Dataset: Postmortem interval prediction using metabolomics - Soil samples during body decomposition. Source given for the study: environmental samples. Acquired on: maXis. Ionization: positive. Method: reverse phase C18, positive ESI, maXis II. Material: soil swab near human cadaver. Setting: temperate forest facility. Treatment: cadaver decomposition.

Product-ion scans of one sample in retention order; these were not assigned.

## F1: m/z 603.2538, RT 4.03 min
tall [over 33%]: 365.134. medium [8 to 33%]: 261.105	366.137. short [up to 8%]: 107.906	262.105	275.149	289.140	307.084	337.101	364.217	364.993	367.126	409.254	426.246.

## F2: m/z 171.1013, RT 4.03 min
tall [over 33%]: 171.099. medium [8 to 33%]: 99.045	101.023	107.084	111.015	111.044	125.101	153.090. short [up to 8%]: 117.063	126.085	129.048	130.126	135.088	151.034.

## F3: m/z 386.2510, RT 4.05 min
tall [over 33%]: 386.251. medium [8 to 33%]: 367.108. short [up to 8%]: 99.035	111.047	143.101	213.033	217.133	223.046	226.143	269.133	277.197	361.182	384.178	384.214.

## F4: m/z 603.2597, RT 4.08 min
tall [over 33%]: 365.137. medium [8 to 33%]: 261.109	366.139	367.143. short [up to 8%]: 105.067	148.053	164.068	233.067	261.259	262.109	277.248	337.111	366.078	394.214.

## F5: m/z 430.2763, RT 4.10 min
tall [over 33%]: 430.277. medium [8 to 33%]: 227.126. short [up to 8%]: 127.104	133.085	163.081	163.104	167.065	255.053	257.065	261.119	263.036	319.073	361.154	428.303.

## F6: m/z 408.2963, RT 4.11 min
tall [over 33%]: 170.152. medium [8 to 33%]: 170.128	171.155	189.093	199.116	206.119	215.027	223.094	246.141	261.106	303.123	345.058	389.206	390.216.

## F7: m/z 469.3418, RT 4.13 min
tall [over 33%]: 170.155	261.107	452.323. medium [8 to 33%]: 233.081	452.267. short [up to 8%]: 172.160	215.128	262.103	326.190	394.209	452.226	453.238	453.315	467.261.

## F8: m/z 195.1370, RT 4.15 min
tall [over 33%]: 93.071	107.086	108.081	117.079	133.101	135.121	149.131	158.090	159.112	167.147	177.116. medium [8 to 33%]: 79.053.

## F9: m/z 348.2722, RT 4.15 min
tall [over 33%]: 213.147	295.233. medium [8 to 33%]: 93.072	109.097	117.072	173.115	189.124	195.144	214.151	250.151	277.211	287.098	296.209	313.225.

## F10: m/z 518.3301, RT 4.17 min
tall [over 33%]: 518.333. medium [8 to 33%]: 261.106. short [up to 8%]: 89.057	166.083	173.069	184.136	203.105	221.074	251.095	302.019	321.917	338.207	365.128	427.005.

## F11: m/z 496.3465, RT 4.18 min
tall [over 33%]: 170.155	261.111	496.350. medium [8 to 33%]: 173.101	176.102	190.130	241.114	259.075	259.099	261.044	325.012	337.100	437.173	453.239.

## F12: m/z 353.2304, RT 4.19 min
tall [over 33%]: 353.227. medium [8 to 33%]: 105.033	175.109	180.111	199.148	295.040	351.127	351.200. short [up to 8%]: 105.073	233.076	291.194	302.187	316.165	317.191.

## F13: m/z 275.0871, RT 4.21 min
tall [over 33%]: 275.088. medium [8 to 33%]: 105.034	123.083	194.927	197.000	206.126	228.969	233.131	255.165. short [up to 8%]: 171.100	216.046	221.991	241.148	247.086.

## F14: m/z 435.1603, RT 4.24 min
tall [over 33%]: 435.160. short [up to 8%]: 149.091	180.132	207.074	235.137	236.120	261.092	287.095	304.109	317.135	365.135	377.154	417.239	433.253.

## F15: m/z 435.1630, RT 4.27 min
tall [over 33%]: 227.124	245.139	415.230	435.161. medium [8 to 33%]: 97.104	126.093	133.084	172.106	189.116	233.077	246.146	397.223	415.179	433.257.

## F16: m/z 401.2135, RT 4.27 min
tall [over 33%]: 97.048	99.044	399.312. medium [8 to 33%]: 107.083	121.048	122.092	165.125	174.096	180.105	233.090	233.112	331.094	343.217	365.181.

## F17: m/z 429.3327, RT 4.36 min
tall [over 33%]: 429.335. medium [8 to 33%]: 93.072	102.061	109.104	130.036	148.053	149.065	149.135	201.116	215.073	277.219	282.275	372.842	411.255.

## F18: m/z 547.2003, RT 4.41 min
tall [over 33%]: 337.103. medium [8 to 33%]: 233.077	338.105. short [up to 8%]: 163.055	234.064	235.080	239.136	254.968	267.156	336.223	337.231	429.135	440.883	471.105.

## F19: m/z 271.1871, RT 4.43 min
tall [over 33%]: 271.191. medium [8 to 33%]: 105.035	130.048	206.193	209.027	211.104	239.078	249.064	254.214. short [up to 8%]: 235.168.

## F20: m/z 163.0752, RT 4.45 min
tall [over 33%]: 163.073. medium [8 to 33%]: 105.033.

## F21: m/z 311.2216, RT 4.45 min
tall [over 33%]: 98.985	119.093	126.032	137.074	178.133	199.071	276.202	293.171	293.222	294.162. medium [8 to 33%]: 139.074	193.118	199.898	275.190.

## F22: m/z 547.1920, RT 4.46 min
tall [over 33%]: 337.104. medium [8 to 33%]: 233.077	337.059	338.108. short [up to 8%]: 218.100	233.025	284.809	321.112	339.116	373.203	527.273	530.298	545.290	545.322.

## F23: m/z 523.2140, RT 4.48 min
tall [over 33%]: 523.215. medium [8 to 33%]: 195.058	199.065	201.124	223.093	266.059	307.198	325.189	365.132	366.115	403.159	463.183	520.284	521.230.

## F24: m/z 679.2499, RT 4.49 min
tall [over 33%]: 337.103	365.136. medium [8 to 33%]: 338.102	366.135. short [up to 8%]: 159.069	199.878	243.100	337.021	339.099	351.219	361.062	367.136	368.152.

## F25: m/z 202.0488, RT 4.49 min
tall [over 33%]: 202.049. medium [8 to 33%]: 87.032	154.941	155.098.

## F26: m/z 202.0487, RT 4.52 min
tall [over 33%]: 202.047. medium [8 to 33%]: 87.031	162.906	183.101. short [up to 8%]: 88.042	179.004	190.939	190.960.

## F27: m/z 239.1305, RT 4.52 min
tall [over 33%]: 98.973	163.076. medium [8 to 33%]: 99.003	117.090	125.093	164.064	227.138	237.133. short [up to 8%]: 105.030	209.040.

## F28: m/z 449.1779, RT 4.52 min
tall [over 33%]: 449.178. medium [8 to 33%]: 195.079	245.134	257.104	265.170	304.252	313.175	337.096	341.183	393.078	409.413	433.231. short [up to 8%]: 375.244	381.218.

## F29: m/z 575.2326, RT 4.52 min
tall [over 33%]: 337.106	365.132. medium [8 to 33%]: 261.100	262.114	337.069	338.102	365.058	366.143. short [up to 8%]: 171.128	233.078	243.092	281.152	366.061	573.253.

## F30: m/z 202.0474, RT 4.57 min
tall [over 33%]: 202.048. medium [8 to 33%]: 96.028	134.972	167.110. short [up to 8%]: 114.044	169.130.

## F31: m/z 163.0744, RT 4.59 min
tall [over 33%]: 163.078. medium [8 to 33%]: 105.034	106.040	134.096.

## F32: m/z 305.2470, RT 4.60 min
tall [over 33%]: 198.187. medium [8 to 33%]: 151.111	198.152	199.173	287.157	305.250. short [up to 8%]: 113.060	119.072	150.115	165.136	182.849	191.096	200.197	287.199.

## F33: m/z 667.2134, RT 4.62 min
tall [over 33%]: 337.104	353.098. medium [8 to 33%]: 338.108	354.101. short [up to 8%]: 147.103	175.104	255.161	326.237	337.024	351.194	354.036	355.120	395.048	401.162.

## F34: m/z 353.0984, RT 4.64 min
tall [over 33%]: 353.093. medium [8 to 33%]: 236.177	240.070	243.052	286.095	317.217	334.328	351.092	351.139	351.164	351.213. short [up to 8%]: 151.153	315.142	333.199.

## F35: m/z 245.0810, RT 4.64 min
tall [over 33%]: 245.082. medium [8 to 33%]: 91.056	221.073	238.946. short [up to 8%]: 211.927.

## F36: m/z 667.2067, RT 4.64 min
tall [over 33%]: 337.102	353.095	354.093. medium [8 to 33%]: 310.194	321.163	352.203	354.193	370.123	441.183	445.207	454.224	534.342	664.336	664.374.

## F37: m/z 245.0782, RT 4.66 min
tall [over 33%]: 168.992	203.029	209.153. medium [8 to 33%]: 137.043.

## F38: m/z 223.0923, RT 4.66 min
tall [over 33%]: 149.021	177.038	177.056. medium [8 to 33%]: 81.030	128.154	163.141	178.024	178.052	181.017	205.184	212.022	216.968.

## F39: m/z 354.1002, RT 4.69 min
tall [over 33%]: 354.098. medium [8 to 33%]: 106.015	222.120	240.125	277.188	295.027	299.159	306.026	316.189	318.202	337.235	352.211	352.231. short [up to 8%]: 265.181.

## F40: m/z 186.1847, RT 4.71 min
tall [over 33%]: 186.183. short [up to 8%]: 151.103	163.117	179.979	180.174.

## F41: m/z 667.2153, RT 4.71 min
tall [over 33%]: 337.102	338.112	353.097. medium [8 to 33%]: 79.057	169.093	210.137	279.160	280.917	337.047	352.995	354.100	363.413	365.123	549.215.

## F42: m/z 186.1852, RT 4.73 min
tall [over 33%]: 186.185. medium [8 to 33%]: 83.081	163.971	170.063. short [up to 8%]: 170.032.

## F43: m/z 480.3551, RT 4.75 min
tall [over 33%]: 198.183	480.357. medium [8 to 33%]: 199.187. short [up to 8%]: 175.150	186.225	198.124	241.176	268.151	326.222	327.092	462.291	462.342	463.309	478.248.

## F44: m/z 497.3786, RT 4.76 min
tall [over 33%]: 198.187	480.354. medium [8 to 33%]: 113.102	169.104	198.115	199.190	233.050	261.113	326.235	481.326	481.364. short [up to 8%]: 195.093	326.215	455.264.

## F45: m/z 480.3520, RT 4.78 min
tall [over 33%]: 198.180. medium [8 to 33%]: 199.155	199.192	235.078	269.136	405.320. short [up to 8%]: 133.079	168.115	183.088	241.150	326.242	337.051	371.221	436.301.

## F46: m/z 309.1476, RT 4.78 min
tall [over 33%]: 99.076	107.089	123.115	149.053	162.066	177.110	204.113	228.072	231.217	240.027	245.180	266.303	274.191	277.215.

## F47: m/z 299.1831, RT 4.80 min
tall [over 33%]: 299.187. medium [8 to 33%]: 151.157	178.995	181.163	195.138	198.186	233.140	235.997	252.241	257.256	279.215	280.169	280.221	280.258.

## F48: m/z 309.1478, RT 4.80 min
tall [over 33%]: 103.040	107.052	137.054	137.098	240.130	244.183	259.027	273.072	277.222	291.198	293.210	301.054	303.196	307.137.

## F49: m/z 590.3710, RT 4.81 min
tall [over 33%]: 91.055	187.070	198.176	227.135	252.024	253.109	277.167	337.083	365.106	365.129	375.198	379.205	426.001	531.071.

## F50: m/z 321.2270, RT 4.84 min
tall [over 33%]: 171.134. medium [8 to 33%]: 151.146	172.135	189.114	247.134	248.234	262.008	269.203	303.248	318.943	319.108	319.147	319.191	319.227.

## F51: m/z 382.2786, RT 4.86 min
tall [over 33%]: 171.139. medium [8 to 33%]: 172.140	365.260	382.279. short [up to 8%]: 89.063	111.078	133.091	195.133	229.146	239.141	304.192	365.323	366.203	366.259.

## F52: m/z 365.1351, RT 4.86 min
tall [over 33%]: 171.138	365.135. medium [8 to 33%]: 172.140. short [up to 8%]: 125.101	171.064	172.888	177.114	189.122	191.109	195.096	239.147	243.097	283.079	309.252.

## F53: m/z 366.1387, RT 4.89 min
tall [over 33%]: 171.139	366.142. short [up to 8%]: 125.085	163.045	186.133	207.099	236.937	243.099	251.087	277.166	307.181	321.125	348.226	358.240.

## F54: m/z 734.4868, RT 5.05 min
tall [over 33%]: 171.134	734.483. medium [8 to 33%]: 191.119	285.037	325.138	391.118	394.198	394.955	421.188	423.219	633.380	717.373	717.473	731.443.

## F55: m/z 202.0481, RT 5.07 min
tall [over 33%]: 202.046. medium [8 to 33%]: 149.100. short [up to 8%]: 99.083	185.134.

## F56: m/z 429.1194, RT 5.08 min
tall [over 33%]: 341.058	385.084	427.269	429.121. medium [8 to 33%]: 113.099	151.155	213.100	248.839	295.204	299.117	386.099	387.041	403.114	427.356.

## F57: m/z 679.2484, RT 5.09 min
tall [over 33%]: 337.102	365.135. medium [8 to 33%]: 338.108	366.137. short [up to 8%]: 200.094	335.205	335.229	338.042	339.114	364.984	365.037	366.039	367.120	367.148.

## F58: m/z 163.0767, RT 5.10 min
tall [over 33%]: 105.033	146.047.

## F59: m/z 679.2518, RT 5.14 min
tall [over 33%]: 337.103	365.135. medium [8 to 33%]: 338.106	366.138. short [up to 8%]: 335.192	336.222	363.205	365.041	365.206	367.142	383.148	544.341	677.356.

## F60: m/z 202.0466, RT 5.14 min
tall [over 33%]: 202.050. medium [8 to 33%]: 169.073. short [up to 8%]: 118.080	136.970	182.039.

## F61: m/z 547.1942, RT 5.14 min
tall [over 33%]: 337.103. medium [8 to 33%]: 233.081	338.082	338.106. short [up to 8%]: 149.059	243.085	336.999	337.029	338.045	347.085	352.251	387.194	491.355	545.330.

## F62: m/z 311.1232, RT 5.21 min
tall [over 33%]: 295.230	311.123. medium [8 to 33%]: 123.117	142.931	165.076	165.122	207.132	211.115	241.202	277.151	277.199	277.224	291.198	309.190.

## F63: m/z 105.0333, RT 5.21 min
tall [over 33%]: 105.035.

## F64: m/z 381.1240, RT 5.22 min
tall [over 33%]: 381.125. medium [8 to 33%]: 163.130	182.022	190.035	251.214	335.220	343.225	347.160	363.196	379.291. short [up to 8%]: 231.173	332.151	349.182	379.250.

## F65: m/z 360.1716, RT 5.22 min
tall [over 33%]: 163.076. medium [8 to 33%]: 105.032	179.069	180.073. short [up to 8%]: 84.996	113.962	121.030	163.009	163.024	164.080	221.033	229.145	231.139	358.170.

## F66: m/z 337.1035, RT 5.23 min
tall [over 33%]: 337.103. medium [8 to 33%]: 335.218.

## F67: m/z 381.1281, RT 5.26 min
tall [over 33%]: 381.124. medium [8 to 33%]: 99.045	149.060	167.024	181.138	231.095	266.263. short [up to 8%]: 188.029	193.121	217.161	235.017	248.015	305.134	333.303.

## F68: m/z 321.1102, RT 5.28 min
tall [over 33%]: 321.110. medium [8 to 33%]: 137.095	165.123	171.117	172.112	221.064	230.133	253.106	287.179	297.114	305.177	308.109	319.158	319.223.

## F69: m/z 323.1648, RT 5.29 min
tall [over 33%]: 321.110	323.167. medium [8 to 33%]: 156.111	161.062	167.124	233.197	247.206	259.158	305.196	305.253	321.151	321.191	321.218	321.247.

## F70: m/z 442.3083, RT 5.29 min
tall [over 33%]: 442.310. medium [8 to 33%]: 173.015	197.054	233.089	234.080	269.181	325.182	332.197	353.264	375.139	385.201	387.306. short [up to 8%]: 223.092	233.048.

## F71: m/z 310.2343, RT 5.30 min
tall [over 33%]: 105.074	193.120	273.184	291.194	292.174	292.202	293.204. medium [8 to 33%]: 139.108	175.106	177.113	179.098	263.092	269.124	274.187.

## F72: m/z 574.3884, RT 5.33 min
tall [over 33%]: 574.392. medium [8 to 33%]: 261.107	337.102	365.138. short [up to 8%]: 173.069	217.099	262.115	321.219	337.065	338.100	366.135	367.204	397.183	572.379.

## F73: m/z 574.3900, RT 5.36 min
tall [over 33%]: 337.104	574.393. medium [8 to 33%]: 261.108	365.133. short [up to 8%]: 116.065	171.153	191.071	227.128	229.030	268.135	269.204	338.108	398.227	432.263.

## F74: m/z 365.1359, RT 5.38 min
tall [over 33%]: 98.988	100.993	160.034	208.204	211.105	217.123	310.013	346.200	349.225	350.252. medium [8 to 33%]: 171.142	197.009.

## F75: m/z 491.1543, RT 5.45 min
tall [over 33%]: 334.095. medium [8 to 33%]: 105.033	149.059	335.096	371.079	475.104. short [up to 8%]: 160.988	249.045	267.058	285.064	336.101	345.058	389.090	476.107.

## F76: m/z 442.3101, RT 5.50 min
tall [over 33%]: 442.314. medium [8 to 33%]: 92.039	129.070	130.126	225.010	249.114	268.065	274.188	277.211	306.183	339.125	365.118	399.089	409.064.

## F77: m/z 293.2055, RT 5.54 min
tall [over 33%]: 293.209. medium [8 to 33%]: 95.085	97.099	108.094	119.085	149.071	203.096	217.190	233.079	275.189	277.222. short [up to 8%]: 115.031	165.113	239.138.

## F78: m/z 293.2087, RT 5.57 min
tall [over 33%]: 293.204. medium [8 to 33%]: 95.053	109.064	135.115	143.053	144.096	151.077	163.117	166.130	183.079	195.136	275.187	277.175	291.164.

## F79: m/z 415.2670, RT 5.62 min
tall [over 33%]: 415.265. medium [8 to 33%]: 199.161. short [up to 8%]: 97.067	155.099	156.147	177.122	189.047	200.171	293.131	309.219	331.202	375.160	397.354	413.181.

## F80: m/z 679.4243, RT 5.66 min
tall [over 33%]: 337.103	365.135. medium [8 to 33%]: 338.105	366.137	679.425. short [up to 8%]: 160.984	337.031	365.026	367.132.

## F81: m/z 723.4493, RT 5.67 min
tall [over 33%]: 723.455. medium [8 to 33%]: 151.084	225.032	227.203	337.100	350.176	355.207	409.260	410.265. short [up to 8%]: 199.117	293.209	364.135	479.356	663.432.

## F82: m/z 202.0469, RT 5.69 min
tall [over 33%]: 202.049. short [up to 8%]: 87.031	199.041.

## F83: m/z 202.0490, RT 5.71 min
tall [over 33%]: 202.048. medium [8 to 33%]: 89.058. short [up to 8%]: 131.977	162.032.

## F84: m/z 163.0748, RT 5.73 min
tall [over 33%]: 163.075. medium [8 to 33%]: 105.034.

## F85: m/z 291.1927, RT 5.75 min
tall [over 33%]: 291.190. short [up to 8%]: 101.025	160.960	163.112	167.146	181.101	189.130	219.100	227.098	233.113	245.093	247.204	272.186	275.186.

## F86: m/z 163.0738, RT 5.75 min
tall [over 33%]: 163.073. medium [8 to 33%]: 105.034.

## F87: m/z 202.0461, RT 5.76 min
tall [over 33%]: 202.050. medium [8 to 33%]: 127.075. short [up to 8%]: 161.096	183.029.

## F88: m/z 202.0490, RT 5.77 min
tall [over 33%]: 116.149	171.039.

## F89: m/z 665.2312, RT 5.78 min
tall [over 33%]: 337.101	351.118. medium [8 to 33%]: 165.047	227.210	335.249	338.057	338.095	345.124	351.223	352.123	366.031	663.391. short [up to 8%]: 235.135	393.222.

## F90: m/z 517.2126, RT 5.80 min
tall [over 33%]: 149.061	193.085. medium [8 to 33%]: 194.091	307.123. short [up to 8%]: 105.029	148.995	193.039	227.207	228.216	233.067	277.231	308.123	337.102	351.149.

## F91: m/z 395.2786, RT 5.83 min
tall [over 33%]: 395.275. medium [8 to 33%]: 85.070	147.070	149.056	217.101	275.106	291.106	337.092	337.118	375.266	376.306	393.165	393.253. short [up to 8%]: 217.007.
